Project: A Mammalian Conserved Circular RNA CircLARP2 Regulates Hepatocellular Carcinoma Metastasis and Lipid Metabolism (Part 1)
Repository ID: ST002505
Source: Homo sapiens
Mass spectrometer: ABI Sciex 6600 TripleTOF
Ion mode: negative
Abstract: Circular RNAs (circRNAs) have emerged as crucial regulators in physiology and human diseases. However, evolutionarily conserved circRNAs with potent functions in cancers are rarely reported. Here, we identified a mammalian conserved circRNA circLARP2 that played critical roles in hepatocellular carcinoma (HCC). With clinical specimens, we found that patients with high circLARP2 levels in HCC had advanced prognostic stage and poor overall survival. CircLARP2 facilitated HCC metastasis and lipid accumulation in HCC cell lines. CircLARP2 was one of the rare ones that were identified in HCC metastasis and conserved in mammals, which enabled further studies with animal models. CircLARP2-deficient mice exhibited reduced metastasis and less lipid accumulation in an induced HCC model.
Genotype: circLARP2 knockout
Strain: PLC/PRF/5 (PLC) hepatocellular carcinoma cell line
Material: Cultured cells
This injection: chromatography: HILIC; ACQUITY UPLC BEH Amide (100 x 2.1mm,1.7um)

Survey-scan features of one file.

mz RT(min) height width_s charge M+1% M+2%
968.7401 14.70 9.6e4 16 1 66 -
1010.7100 14.72 6.2e5 11 1 65 24
1078.6979 14.72 2.9e5 11 1 52 29
669.6253 14.72 2.6e5 8 - - -
932.6937 14.72 1.3e5 9 - - -
1140.6689 14.72 9.1e4 8 1 53 -
958.6763 14.74 2.7e5 11 1 60 -
1146.6858 14.74 1.5e5 10 1 61 27
1026.6642 14.74 1.5e5 9 1 63 -
1004.7756 14.74 1.4e5 8 1 83 -
913.7456 14.75 1.1e5 11 - - -
1000.6759 14.75 9.6e4 16 1 96 64
861.7058 14.77 1.5e5 18 - - -
954.7588 14.77 1.4e5 9 1 52 -
786.6377 14.79 3.2e5 17 1 42 15
226.9667 14.79 2.6e5 101 - - -
858.6856 14.79 1.5e5 23 - - -
814.4944 14.79 1.1e5 8 1 50 -
1042.6498 14.79 1.1e5 13 1 59 51
669.5708 14.81 8.9e5 7 1 41 14
1052.6814 14.81 5.7e5 12 1 63 21
659.5419 14.81 3.3e5 8 1 42 32
1120.6686 14.81 2.8e5 11 1 59 23
906.6768 14.81 2.4e5 11 1 74 52
294.9546 14.81 1.7e5 102 - - -
695.5876 14.81 1.6e5 11 - - -
1046.6653 14.81 1.5e5 11 1 65 -
974.6643 14.81 1.5e5 12 1 71 47
1188.6568 14.81 1.4e5 12 1 53 -
1114.6532 14.81 1.3e5 11 1 67 30
686.5610 14.81 1.1e5 8 1 43 -
283.2654 14.81 1.1e5 8 - - -
1030.7903 14.81 1.1e5 9 1 56 -
1085.7830 14.81 9.7e4 11 1 60 -
974.7614 14.81 8.8e4 17 1 67 -
721.6024 14.83 2.4e5 7 1 56 -
933.6962 14.83 1.4e5 13 - - -
966.7214 14.83 1.4e5 10 1 58 -
1153.6612 14.83 1.1e5 10 1 62 -
1182.6409 14.83 9.9e4 11 1 66 -
957.7701 14.83 9.7e4 7 1 72 -
972.6996 14.83 8.8e4 11 - - -
1023.7022 14.84 6.7e5 10 1 56 18
827.7049 14.84 6.4e5 10 1 61 15
1091.6899 14.84 3.1e5 11 1 57 19
877.6978 14.84 2.4e5 10 1 53 45
1017.6856 14.84 1.7e5 10 1 53 19
1085.6740 14.84 1.6e5 10 1 57 24
1159.6778 14.84 1.4e5 11 1 65 -
852.6532 14.84 1.2e5 7 1 62 -
1013.6731 14.84 1.2e5 11 1 59 44
980.7739 14.86 2.7e5 12 1 67 24
945.6849 14.86 1.4e5 11 1 57 61
983.7846 14.90 4.8e5 10 1 60 21
1051.7723 14.90 1.2e5 10 1 63 -
1009.8004 14.92 2.0e5 14 1 65 -
1013.7793 14.92 2.0e5 13 - - -
872.5684 14.92 1.2e5 106 - - -
371.9026 14.92 1.2e5 27 - - -
225.8979 14.93 1.1e5 47 - - -
709.6578 14.93 9.4e4 8 - - -
378.9200 14.97 8.5e5 99 - - -
854.6690 14.97 4.7e5 10 1 56 -
668.6155 14.97 3.3e5 8 1 59 35
680.6514 14.97 2.7e5 7 - - -
300.9034 14.97 2.2e5 46 - - -
442.8961 14.97 1.4e5 15 - - -
922.6572 14.97 1.4e5 10 1 54 -
439.8902 14.97 1.1e5 44 - - -
308.9174 14.97 1.1e5 45 - - -
1039.7955 14.97 1.0e5 20 - - -
862.6957 14.97 1.0e5 16 1 59 -
310.9323 14.99 1.1e6 100 - - -
452.9248 14.99 4.3e5 95 - - -
372.9031 14.99 1.7e5 100 - - -
268.9552 14.99 9.5e4 98 - - -
576.8660 14.99 8.9e4 47 - - -
384.9370 15.01 7.3e5 98 - - -
672.6106 15.01 4.1e5 6 1 42 48
636.6332 15.01 1.8e5 8 1 50 -
1048.7964 15.01 1.6e5 6 1 71 24
699.6293 15.01 1.4e5 8 1 41 -
628.6072 15.01 1.2e5 6 1 52 -
436.8791 15.01 1.2e5 44 - - -
333.9397 15.01 1.1e5 45 - - -
504.8675 15.01 9.3e4 42 - - -
254.9179 15.01 8.9e4 16 - - -
642.5992 15.03 2.1e5 5 1 50 29
374.9082 15.03 2.0e5 45 - - -
910.7408 15.03 1.0e5 6 1 67 -
1006.7895 15.03 1.0e5 17 - - -
299.9202 15.03 9.6e4 27 - - -
1079.7540 15.03 9.4e4 10 - - -
294.8864 15.03 9.3e4 33 - - -
536.8865 15.03 8.8e4 15 - - -
674.6482 15.04 9.7e5 8 1 52 12
737.6455 15.04 7.1e5 6 - - -
788.6430 15.04 4.1e5 6 1 48 -
802.5631 15.04 2.2e5 7 1 52 -
834.6313 15.04 1.4e5 4 1 60 -
